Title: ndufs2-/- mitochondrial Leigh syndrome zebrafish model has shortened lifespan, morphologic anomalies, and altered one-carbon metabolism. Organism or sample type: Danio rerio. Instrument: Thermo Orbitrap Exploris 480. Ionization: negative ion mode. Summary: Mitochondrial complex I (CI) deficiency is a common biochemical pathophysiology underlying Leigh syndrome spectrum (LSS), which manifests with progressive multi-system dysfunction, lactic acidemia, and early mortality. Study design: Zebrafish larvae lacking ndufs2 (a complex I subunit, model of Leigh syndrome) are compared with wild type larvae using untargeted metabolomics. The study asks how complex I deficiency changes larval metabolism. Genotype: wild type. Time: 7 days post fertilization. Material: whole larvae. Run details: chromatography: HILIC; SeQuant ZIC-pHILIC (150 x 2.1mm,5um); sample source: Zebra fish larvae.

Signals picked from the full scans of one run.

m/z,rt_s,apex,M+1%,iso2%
302.100,508,4.5e6,12,-
231.063,509,3.8e6,10,3
140.012,510,4.6e6,-,-
188.057,510,3.4e6,8,-
161.046,512,3.9e6,6,-
147.030,512,3.5e6,-,-
131.035,512,2.3e6,-,-
89.025,513,2.4e6,-,-
300.050,513,2.2e6,8,-
140.012,515,3.7e7,3,1
174.041,515,6.6e6,-,-
191.020,516,5.3e6,7,-
303.014,516,3.3e6,4,-
129.020,516,2.8e6,6,-
281.032,517,7.6e6,4,2
165.020,519,4.3e6,-,-
131.035,520,2.3e7,-,-
210.029,520,2.1e7,-,-
171.007,520,7.2e6,4,-
179.056,520,3.9e6,7,-
239.078,520,2.5e6,7,-
130.051,522,5.4e6,6,-
174.041,523,3.9e8,6,1
147.030,523,4.7e6,-,-
114.020,523,3.7e6,6,-
156.031,523,2.6e6,8,-
351.048,523,2.5e6,8,-
120.981,523,2.5e6,-,-
96.970,525,2.4e7,-,-
191.020,525,4.6e6,-,-
128.010,525,3.4e6,-,-
176.936,525,3.0e6,-,-
210.029,526,1.7e8,0,1
421.065,526,5.8e7,8,2
632.101,526,2.2e7,12,3
192.018,526,1.6e7,4,-
843.138,526,1.1e7,18,5
289.996,526,9.1e6,6,-
211.032,526,7.8e6,-,-
1054.174,526,5.1e6,23,8
232.011,526,3.6e6,7,-
302.534,526,2.5e6,19,-
174.041,528,1.8e8,-,-
96.970,528,2.2e7,-,-
120.981,528,3.3e6,-,-
284.268,528,2.4e6,-,-
606.075,529,9.0e7,-,-
112.052,529,6.8e6,5,-
117.020,530,2.6e6,-,-
613.141,532,8.9e6,20,4
302.534,532,4.2e6,19,-
165.020,532,4.1e6,-,-
191.020,532,3.9e6,-,-
256.237,532,2.3e6,-,-
221.061,532,2.2e6,7,-
606.075,533,1.1e8,18,4
445.054,533,3.9e6,13,-
135.030,533,3.8e6,-,-
96.970,535,1.8e7,-,-
291.084,535,3.2e6,-,-
129.020,535,2.2e6,-,-
181.015,536,3.1e6,8,-
117.020,538,9.2e7,5,1
147.030,538,9.4e6,6,1
308.006,538,3.1e6,5,-
224.024,538,2.5e6,-,-
96.970,539,6.5e7,0,1
194.947,539,2.8e7,-,-
399.047,539,3.2e6,10,-
117.020,540,8.7e7,5,1
96.970,540,6.6e7,0,1
229.012,540,3.2e6,5,-
194.947,542,2.6e7,-,-
176.936,542,1.9e7,-,-
292.924,542,3.2e6,-,-
414.847,542,2.3e6,-,-
426.023,543,5.8e6,11,2
220.884,543,3.5e6,-,-
145.015,546,6.7e6,4,-
261.008,549,2.2e6,9,5
101.025,550,6.4e6,5,-
135.030,550,4.7e6,5,-
291.084,550,3.2e6,13,-
112.052,550,2.9e6,-,-
145.015,552,2.0e7,6,1
259.023,553,1.1e7,7,-
289.034,555,1.2e7,8,2
203.057,556,5.6e6,-,-
191.020,556,3.8e6,-,-
117.020,558,5.3e6,-,-
133.015,559,6.2e7,7,-
163.025,559,3.8e6,6,-
203.057,560,5.0e6,-,-
89.025,560,2.4e6,-,-
133.015,562,9.8e7,4,1
115.004,562,6.4e6,4,-
275.022,563,3.7e6,9,-
133.015,565,1.0e8,4,1
572.114,569,6.8e6,18,4
565.049,571,4.4e7,17,4
135.030,571,9.3e6,-,-
221.031,572,3.7e6,6,-
259.023,573,2.2e7,6,2
255.234,575,1.6e7,-,-
283.265,575,1.3e7,-,-
207.015,575,7.5e6,6,3
426.023,575,5.1e6,-,-
201.026,575,3.9e6,-,-
294.485,576,2.2e6,-,-
135.030,578,2.1e7,4,1
152.987,578,9.7e6,4,5
261.008,578,3.9e6,-,-
625.936,578,3.2e6,19,19
198.005,579,5.7e6,7,-
203.057,579,5.1e6,-,-
527.959,581,3.4e7,15,6
284.979,581,2.3e7,-,-
264.475,581,7.8e6,4,-
263.977,581,4.2e6,44,-
217.003,581,3.6e6,6,-
285.978,581,3.1e6,25,-
184.011,581,2.6e6,5,18
281.464,581,2.4e6,-,-
128.010,581,2.4e6,-,-
1012.986,581,2.3e6,17,6
285.480,581,2.3e6,-,-
505.989,582,1.9e8,12,3
587.980,582,7.5e7,18,14
263.476,582,5.7e7,3,1
516.974,582,3.6e7,32,-
293.486,582,2.3e7,4,-
426.023,582,1.9e7,12,2
201.026,582,8.7e6,6,15
528.460,582,8.5e6,58,-
781.457,582,7.2e6,68,-
1034.955,582,5.2e6,40,15
517.973,582,4.4e6,8,-
263.976,582,4.2e6,44,-
506.987,582,4.1e6,-,-
294.485,582,3.2e6,-,-
545.969,582,3.0e6,13,13
603.958,582,2.9e6,17,-
792.441,582,2.5e6,65,-
252.491,582,2.2e6,16,-
261.008,583,8.0e6,8,4
293.988,583,2.5e6,38,-
250.040,586,2.3e6,-,-
256.237,588,2.7e6,-,-
250.040,591,3.5e6,10,7
221.031,591,2.8e6,8,-
205.036,592,7.7e6,8,2
191.020,592,5.0e6,-,-
611.146,593,2.8e7,22,8
305.069,593,6.0e6,24,-
236.024,596,4.0e6,8,4
165.020,601,3.2e6,-,-
288.950,608,4.1e6,-,-
210.973,608,2.3e6,-,-
88.988,609,1.6e7,2,1
184.986,609,7.0e6,3,2
282.954,609,3.4e6,-,-
194.928,612,1.0e8,0,9
96.960,612,7.5e7,0,6
194.928,615,9.5e7,0,10
216.910,615,6.4e6,-,-
232.884,615,2.2e6,-,-
96.960,616,7.5e7,0,6
138.971,618,9.7e6,-,-
284.268,618,2.6e6,-,-
96.960,619,6.5e7,-,-
203.057,622,3.8e6,-,-
128.010,622,2.6e6,-,-
138.971,624,1.6e7,2,4
174.938,624,2.3e6,-,-
205.036,626,2.2e6,7,-
166.975,628,3.8e6,-,-
281.071,631,6.1e6,10,4
180.982,631,4.1e6,4,1
191.020,632,7.0e6,-,-
244.953,632,3.8e6,3,3
564.953,634,6.5e6,15,13
251.962,634,2.8e6,5,-
482.962,635,1.8e7,10,3
194.906,636,2.5e6,-,-
191.020,638,4.3e7,-,-
191.020,642,7.1e7,9,2
112.052,644,2.2e6,-,-
191.020,645,8.9e7,7,1
481.978,645,7.8e6,9,2
111.009,645,3.6e6,6,-
173.009,645,3.1e6,6,-
281.481,645,2.6e6,5,-
189.041,646,3.4e6,-,-
173.010,648,2.7e6,7,-
189.041,649,8.1e6,8,1
203.057,654,3.3e6,-,-
194.906,655,4.1e6,-,-
175.025,657,1.2e7,7,1
128.010,659,2.8e6,-,-
194.906,662,6.0e6,-,-
